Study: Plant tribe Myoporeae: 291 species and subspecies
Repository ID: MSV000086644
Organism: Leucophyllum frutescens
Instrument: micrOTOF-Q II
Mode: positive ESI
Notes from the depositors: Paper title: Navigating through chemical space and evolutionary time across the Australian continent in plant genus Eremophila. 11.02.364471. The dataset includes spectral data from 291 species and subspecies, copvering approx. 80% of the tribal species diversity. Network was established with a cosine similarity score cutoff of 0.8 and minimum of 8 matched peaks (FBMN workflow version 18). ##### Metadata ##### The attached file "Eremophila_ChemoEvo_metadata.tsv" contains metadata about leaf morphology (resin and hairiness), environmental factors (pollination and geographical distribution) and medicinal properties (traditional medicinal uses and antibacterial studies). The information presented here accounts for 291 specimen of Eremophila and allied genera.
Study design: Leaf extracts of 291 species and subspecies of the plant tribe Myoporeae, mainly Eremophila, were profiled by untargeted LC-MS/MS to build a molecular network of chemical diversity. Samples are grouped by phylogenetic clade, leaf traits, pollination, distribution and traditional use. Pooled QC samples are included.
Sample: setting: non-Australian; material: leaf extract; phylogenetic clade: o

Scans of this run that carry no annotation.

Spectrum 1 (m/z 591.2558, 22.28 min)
259.207 2
313.276 5
386.098 2
531.217 2
531.272 2
591.255 100

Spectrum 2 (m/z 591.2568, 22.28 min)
231.215 2
239.236 2
240.240 2
241.190 2
259.205 2
314.283 2
315.220 2
333.240 2
349.228 2
559.189 2
559.241 2
591.259 100

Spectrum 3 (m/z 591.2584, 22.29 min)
259.204 2
304.694 2
313.275 3
486.193 2
559.248 2
559.326 2
560.248 2
591.257 100

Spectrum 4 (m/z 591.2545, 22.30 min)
83.084 2
233.122 2
241.197 2
259.208 2
313.271 2
314.282 2
333.246 2
485.772 1
531.233 3
559.229 2
591.258 100

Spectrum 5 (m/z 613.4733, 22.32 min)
107.084 6
109.102 6
133.098 5
147.108 5
149.135 6
179.178 4
187.153 8
233.184 5
241.209 6
259.211 10
261.216 9
279.229 5
333.242 15
335.253 25
336.267 5
337.270 9
357.291 5
369.301 5
503.419 5
504.381 5
543.452 5
595.480 8
596.466 12
611.419 5
611.937 5
613.480 100

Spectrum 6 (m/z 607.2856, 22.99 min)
607.290 100
607.587 5

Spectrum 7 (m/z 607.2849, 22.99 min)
275.174 5
547.326 4
607.289 100

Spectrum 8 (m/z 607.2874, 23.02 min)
547.260 2
570.490 2
605.206 2
607.290 100

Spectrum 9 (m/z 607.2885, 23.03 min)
547.252 2
607.286 100

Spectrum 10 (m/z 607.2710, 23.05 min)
547.261 100
547.341 55

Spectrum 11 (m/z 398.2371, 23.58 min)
398.239 100

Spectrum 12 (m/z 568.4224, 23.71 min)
93.070 16
95.087 27
107.083 17
119.085 46
121.101 25
131.084 16
133.103 36
135.117 15
145.102 40
147.117 34
157.101 34
159.115 25
171.117 26
173.131 35
175.145 26
185.130 20
187.148 23
191.146 16
197.131 17
201.156 17
209.133 19
211.148 22
237.170 15
338.256 76
430.315 34
476.354 45
477.367 16
568.424 100

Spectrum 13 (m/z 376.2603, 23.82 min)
209.131 13
218.122 6
292.204 7
292.311 6
293.180 12
302.197 13
303.186 8
376.257 100

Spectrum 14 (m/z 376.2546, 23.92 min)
126.095 38
209.125 41
292.192 64
293.186 100
302.178 58
358.260 34

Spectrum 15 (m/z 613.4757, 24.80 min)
259.208 7
261.216 5
263.240 6
295.214 6
333.237 9
333.281 6
334.254 5
335.263 12
336.275 5
337.270 9
338.278 5
377.302 5
489.426 5
558.449 6
595.438 6
595.562 7
613.484 100
